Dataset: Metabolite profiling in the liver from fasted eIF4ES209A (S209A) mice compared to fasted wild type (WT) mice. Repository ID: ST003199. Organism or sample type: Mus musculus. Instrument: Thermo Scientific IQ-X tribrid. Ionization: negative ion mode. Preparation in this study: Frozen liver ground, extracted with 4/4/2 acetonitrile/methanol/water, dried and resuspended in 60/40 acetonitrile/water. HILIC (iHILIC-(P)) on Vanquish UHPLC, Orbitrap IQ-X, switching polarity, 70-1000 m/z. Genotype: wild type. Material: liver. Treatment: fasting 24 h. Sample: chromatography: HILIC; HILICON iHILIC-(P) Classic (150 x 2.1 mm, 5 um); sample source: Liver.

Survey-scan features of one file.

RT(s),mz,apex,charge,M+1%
112,215.140,1.6e5,-,-
112,947.611,1.6e5,1,43
112,227.793,1.6e5,-,-
112,344.182,1.4e5,-,-
112,423.252,1.4e5,-,-
112,250.108,1.4e5,-,-
112,253.217,1.4e5,-,-
112,204.066,1.3e5,-,-
112,952.568,1.2e5,1,54
112,349.238,1.2e5,-,-
112,520.340,1.0e5,-,-
112,564.330,9.5e4,1,39
112,956.598,9.3e4,1,61
112,946.613,8.3e4,-,-
112,85.004,7.2e4,-,-
112,954.581,7.1e4,-,-
112,248.096,7.0e4,-,-
112,373.223,6.2e4,-,-
112,218.828,5.7e4,-,-
112,602.308,5.2e4,-,-
112,508.341,4.7e4,-,-
112,504.309,4.1e4,-,-
112,488.278,4.0e4,-,-
112,550.315,4.0e4,-,-
113,264.636,2.1e5,2,38
113,932.598,2.1e5,1,41
113,92.984,1.9e5,-,-
113,460.258,1.8e5,-,-
113,272.639,1.6e5,-,-
113,212.093,1.5e5,-,-
113,214.145,1.3e5,-,-
113,327.135,1.1e5,-,-
113,315.181,1.0e5,-,-
113,224.022,8.1e4,-,-
113,419.257,6.5e4,-,-
113,300.102,6.1e4,-,-
113,230.140,5.7e4,-,-
113,316.632,4.7e4,-,-
113,151.017,4.6e4,-,-
115,184.098,2.0e5,-,-
115,930.581,1.6e5,1,56
115,235.109,1.3e5,-,-
115,578.309,1.2e5,1,41
115,127.897,1.1e5,-,-
115,942.583,1.1e5,1,51
115,345.171,9.1e4,-,-
115,203.129,8.3e4,-,-
115,336.657,7.2e4,-,-
115,146.025,5.6e4,-,-
115,327.181,2.6e4,-,-
115,179.011,2.1e4,-,-
116,653.414,2.2e5,-,-
116,349.202,1.9e5,-,-
116,521.336,1.4e5,1,30
116,339.078,1.3e5,-,-
116,185.082,1.3e5,-,-
116,132.049,1.1e5,-,-
116,132.868,9.8e4,-,-
116,227.202,9.5e4,-,-
116,554.346,8.8e4,1,51
116,468.249,8.5e4,-,-
116,139.081,8.0e4,-,-
116,391.226,7.7e4,-,-
116,134.865,6.3e4,-,-
116,530.303,6.1e4,-,-
116,139.084,5.9e4,-,-
116,159.079,5.6e4,-,-
116,269.176,5.5e4,-,-
116,475.306,5.0e4,-,-
116,152.996,4.7e4,-,-
116,328.641,4.6e4,-,-
116,399.680,4.6e4,-,-
116,134.084,4.3e4,-,-
116,102.309,4.3e4,-,-
116,97.029,3.8e4,-,-
116,102.311,3.5e4,-,-
116,568.325,3.5e4,-,-
116,228.124,3.4e4,-,-
116,168.067,2.0e4,-,-
118,601.323,1.1e5,-,-
118,97.066,9.6e4,-,-
118,114.092,9.4e4,-,-
118,159.066,8.9e4,-,-
118,431.219,6.7e4,-,-
118,415.197,6.4e4,-,-
118,225.186,5.6e4,-,-
118,542.346,5.6e4,-,-
118,271.076,4.6e4,-,-
118,535.316,3.3e4,-,-
118,111.938,2.7e4,-,-
118,508.289,2.7e4,-,-
118,171.006,2.6e4,-,-
119,264.138,1.8e5,-,-
119,902.612,1.5e5,1,37
119,542.309,8.0e4,-,-
119,649.359,6.8e4,-,-
119,395.220,5.4e4,-,-
119,902.553,4.6e4,-,-
119,395.257,3.7e4,-,-
119,86.025,3.0e4,-,-
119,320.117,3.0e4,-,-
119,180.579,2.8e4,-,-
119,125.097,2.6e4,-,-
120,220.065,1.5e5,-,-
120,126.002,1.5e5,-,-
120,237.091,1.4e5,-,-
120,102.056,1.0e5,-,-
120,377.197,9.1e4,1,22
120,217.065,7.2e4,-,-
120,381.204,5.8e4,-,-
120,465.322,5.7e4,-,-
120,83.991,5.6e4,-,-
120,661.387,5.2e4,1,36
120,341.281,4.1e4,-,-
120,145.087,3.7e4,-,-
120,299.186,3.1e4,-,-
120,175.097,3.0e4,-,-
120,226.108,2.5e4,-,-
122,128.586,1.2e5,-,-
122,143.071,1.0e5,-,-
122,200.093,8.9e4,-,-
122,528.294,7.9e4,-,-
122,241.119,6.0e4,-,-
122,294.154,5.3e4,-,-
122,509.275,2.9e4,-,-
122,451.343,2.6e4,-,-
123,169.992,8.9e4,-,-
123,112.077,7.7e4,-,-
123,101.063,4.8e4,-,-
125,391.209,1.5e5,-,-
125,340.118,1.1e5,-,-
125,92.022,8.4e4,-,-
125,379.141,6.1e4,2,57
125,501.322,5.8e4,-,-
125,206.049,5.0e4,-,-
125,337.039,2.6e4,-,-
125,844.567,2.6e4,-,-
125,489.322,2.6e4,-,-
125,271.228,2.4e4,-,-
125,197.155,2.4e4,-,-
125,309.101,2.3e4,-,-
125,298.177,2.2e4,-,-
125,193.035,2.2e4,-,-
125,684.887,1.9e4,-,-
125,244.119,1.7e4,-,-
126,676.348,1.6e5,1,38
126,251.129,1.3e5,-,-
126,195.098,1.2e5,-,-
126,267.160,1.1e5,-,-
126,464.302,1.1e5,1,27
126,133.076,1.0e5,-,-
126,587.307,1.0e5,-,-
126,422.718,8.2e4,2,54
126,153.067,7.6e4,-,-
126,202.054,7.1e4,-,-
126,234.081,5.8e4,-,-
126,291.125,5.4e4,-,-
126,151.040,4.7e4,-,-
126,337.671,4.6e4,-,-
126,179.571,4.6e4,-,-
126,425.231,4.2e4,-,-
126,242.160,3.4e4,-,-
126,868.565,2.9e4,-,-
126,846.443,2.8e4,-,-
126,449.231,2.8e4,-,-
126,83.014,2.6e4,-,-
126,136.948,1.6e4,-,-
128,174.023,2.1e5,1,11
128,201.095,1.8e5,-,-
128,210.008,1.7e5,-,-
128,227.140,1.6e5,1,13
128,403.197,1.6e5,-,-
128,98.025,1.3e5,-,-
128,218.049,1.3e5,-,-
128,153.023,1.2e5,-,-
128,250.158,1.1e5,2,36
128,425.193,1.1e5,-,-
128,485.327,1.1e5,1,33
128,157.087,7.3e4,-,-
128,153.982,6.9e4,-,-
128,130.033,6.7e4,-,-
128,330.138,6.3e4,-,-
128,351.254,5.3e4,-,-
128,329.668,5.3e4,2,63
128,116.072,3.8e4,-,-
128,482.255,3.7e4,-,-
128,301.166,2.8e4,-,-
128,366.237,1.9e4,-,-
129,202.108,2.0e5,-,-
129,116.035,2.0e5,-,-
129,170.082,1.7e5,-,-
129,286.142,1.7e5,-,-
129,169.018,1.5e5,-,-
129,265.119,1.2e5,-,-
129,273.092,1.2e5,-,-
129,260.150,1.2e5,-,-
129,241.073,1.1e5,-,-
129,467.156,1.0e5,-,-
129,258.135,9.8e4,-,-
129,309.133,9.8e4,-,-
129,499.307,9.6e4,-,-
129,171.139,9.4e4,-,-
129,221.093,9.3e4,-,-
129,306.077,8.5e4,-,-
129,408.702,7.5e4,-,-
129,335.223,6.9e4,-,-
129,415.710,6.1e4,-,-
129,471.312,5.4e4,-,-
129,285.171,5.3e4,-,-
129,215.002,5.3e4,-,-
129,127.578,5.1e4,-,-
129,421.259,3.3e4,-,-
129,194.049,3.0e4,-,-
129,467.338,2.9e4,-,-
129,265.146,2.7e4,-,-
129,79.957,2.1e4,-,-
131,381.228,2.0e5,-,-
131,253.145,1.8e5,-,-
131,349.202,1.7e5,-,-
131,143.035,1.6e5,-,-
131,279.135,1.6e5,-,-
131,151.007,1.4e5,-,-
131,312.618,1.3e5,-,-
131,186.114,1.3e5,-,-
131,379.249,1.3e5,1,21
131,230.103,1.2e5,-,-
131,272.169,1.1e5,-,-
131,147.066,1.0e5,-,-
131,126.069,7.8e4,-,-
131,174.077,7.5e4,-,-
131,126.056,7.3e4,-,-
131,227.104,7.0e4,-,-
131,562.280,6.9e4,-,-
131,273.171,6.2e4,-,-
131,351.218,6.1e4,-,-
131,145.063,4.7e4,-,-
131,148.040,4.2e4,-,-
131,202.051,3.5e4,-,-
131,328.122,3.2e4,-,-
131,215.092,3.1e4,-,-
131,148.044,3.1e4,-,-
131,178.041,3.1e4,-,-
131,166.048,2.9e4,-,-
131,820.565,2.9e4,-,-
131,477.322,2.9e4,-,-
131,395.207,2.8e4,-,-
131,759.288,2.6e4,-,-
131,763.511,2.2e4,-,-
132,186.077,2.1e5,1,8
132,308.099,1.1e5,-,-
132,143.108,6.5e4,-,-
132,303.146,6.1e4,-,-
132,330.176,5.4e4,2,42
132,661.359,3.8e4,-,-
132,122.072,3.4e4,-,-
132,127.051,1.9e4,-,-
134,292.130,2.6e4,-,-
134,110.036,2.3e4,-,-
134,272.136,2.0e4,-,-
135,175.061,7.0e4,-,-
135,146.046,2.2e4,-,-
135,816.540,1.5e4,-,-
137,80.965,1.2e5,-,-
137,297.615,5.0e4,-,-
137,227.056,3.1e4,-,-
137,318.113,2.0e4,-,-
137,553.236,1.6e4,-,-
138,594.242,9.2e4,1,31
138,100.986,4.7e4,-,-
138,180.879,4.2e4,-,-
138,164.902,3.5e4,-,-
138,235.841,3.2e4,-,-
138,237.839,2.7e4,-,-
138,267.813,1.8e4,-,-
140,178.881,9.8e4,-,-
140,162.903,8.6e4,-,-
140,269.811,1.6e4,-,-
141,133.087,3.9e4,-,-
141,298.117,1.9e4,-,-
143,181.995,1.8e4,-,-
144,136.992,1.0e5,-,-
144,279.996,4.8e4,-,-
144,200.995,2.3e4,-,-
144,236.007,2.3e4,-,-
146,128.942,1.6e4,-,-
147,602.312,1.0e5,1,30
147,152.018,3.6e4,-,-
147,126.069,2.1e4,-,-
149,308.099,4.5e4,-,-
149,186.114,4.1e4,-,-
149,339.088,1.4e4,-,-
149,121.048,1.3e4,-,-
149,161.082,1.2e4,-,-
152,93.046,7.1e4,-,-
152,145.087,3.3e4,-,-
152,121.047,3.1e4,-,-
152,302.143,2.4e4,-,-
152,118.059,2.2e4,-,-
152,294.602,2.0e4,2,34
152,164.986,1.8e4,-,-
152,249.092,1.3e4,-,-
153,381.229,7.9e4,-,-
153,98.061,4.8e4,-,-
153,210.044,4.6e4,-,-
153,257.078,2.8e4,-,-
153,223.076,2.7e4,-,-
153,303.146,2.6e4,-,-
153,277.060,2.2e4,-,-
155,100.023,9.9e4,-,-
155,144.013,7.9e4,-,-
155,203.035,4.3e4,-,-
155,187.040,2.7e4,-,-
155,159.030,2.1e4,-,-
157,241.083,1.4e5,1,10
157,204.034,1.2e5,1,7
157,125.036,9.8e4,1,5
157,103.046,2.4e4,-,-
157,221.046,1.5e4,-,-
158,215.073,4.7e4,-,-
158,292.130,3.6e4,-,-
158,112.972,2.0e4,-,-
160,103.036,5.9e4,-,-
160,191.083,4.4e4,-,-
160,183.012,4.3e4,-,-
160,173.093,3.3e4,-,-
160,219.081,3.3e4,-,-
160,138.056,1.8e4,-,-
160,103.004,1.7e4,-,-
160,136.040,1.6e4,-,-
160,312.618,1.4e4,2,39
160,498.192,1.2e4,-,-
161,84.045,3.2e4,-,-
161,318.113,2.8e4,-,-
161,222.044,2.4e4,-,-
161,168.034,1.6e4,-,-
161,501.323,1.5e4,-,-
163,188.093,1.3e5,1,8
163,155.002,4.8e4,-,-
163,124.007,2.7e4,-,-
163,770.199,1.4e4,-,-
163,417.119,1.3e4,-,-
164,84.951,8.4e4,-,-
164,114.056,7.2e4,-,-
164,229.119,6.9e4,-,-
164,97.030,3.5e4,-,-
164,233.103,3.5e4,-,-
164,234.081,2.8e4,-,-
164,167.046,2.5e4,-,-
164,71.050,2.5e4,-,-
164,330.176,2.5e4,2,37
164,158.046,2.4e4,-,-
164,661.359,2.0e4,1,47
164,246.153,1.7e4,-,-
164,384.596,1.6e4,-,-
164,213.125,1.5e4,-,-
166,208.029,1.6e5,1,6
166,187.109,1.6e5,1,8
166,72.993,3.8e4,-,-
166,100.004,2.2e4,-,-
166,185.013,2.2e4,-,-
166,355.199,2.0e4,-,-
166,163.061,1.8e4,-,-
166,272.136,1.8e4,-,-
166,134.040,1.7e4,-,-
167,220.065,8.9e4,1,10
167,272.125,8.5e4,1,12
167,119.071,5.7e4,-,-
167,113.025,5.1e4,-,-
167,133.051,4.8e4,-,-
167,213.012,3.0e4,2,21
167,131.035,2.5e4,-,-
167,215.104,2.5e4,-,-
167,195.033,1.7e4,-,-
169,335.135,1.6e5,1,14
169,404.193,1.4e5,1,21
169,134.051,7.9e4,-,-
169,115.077,6.8e4,-,-
169,204.947,2.5e4,-,-
169,278.115,2.5e4,-,-
169,134.042,2.4e4,-,-
169,308.100,1.7e4,-,-
169,128.983,1.4e4,-,-
169,139.007,1.4e4,-,-
170,86.025,1.0e5,-,-
170,267.146,9.1e4,1,12
170,284.056,8.7e4,1,9
170,146.028,8.7e4,-,-
170,135.044,8.3e4,-,-
170,140.072,7.9e4,-,-
170,170.997,6.9e4,-,-
170,230.104,6.1e4,-,-
170,99.045,5.9e4,-,-
170,497.165,5.5e4,1,18
170,221.093,5.2e4,-,-
170,201.088,5.1e4,-,-
170,114.020,5.0e4,-,-
170,179.035,4.5e4,-,-
170,195.051,4.3e4,-,-
170,167.980,4.1e4,-,-
170,459.167,4.0e4,-,-
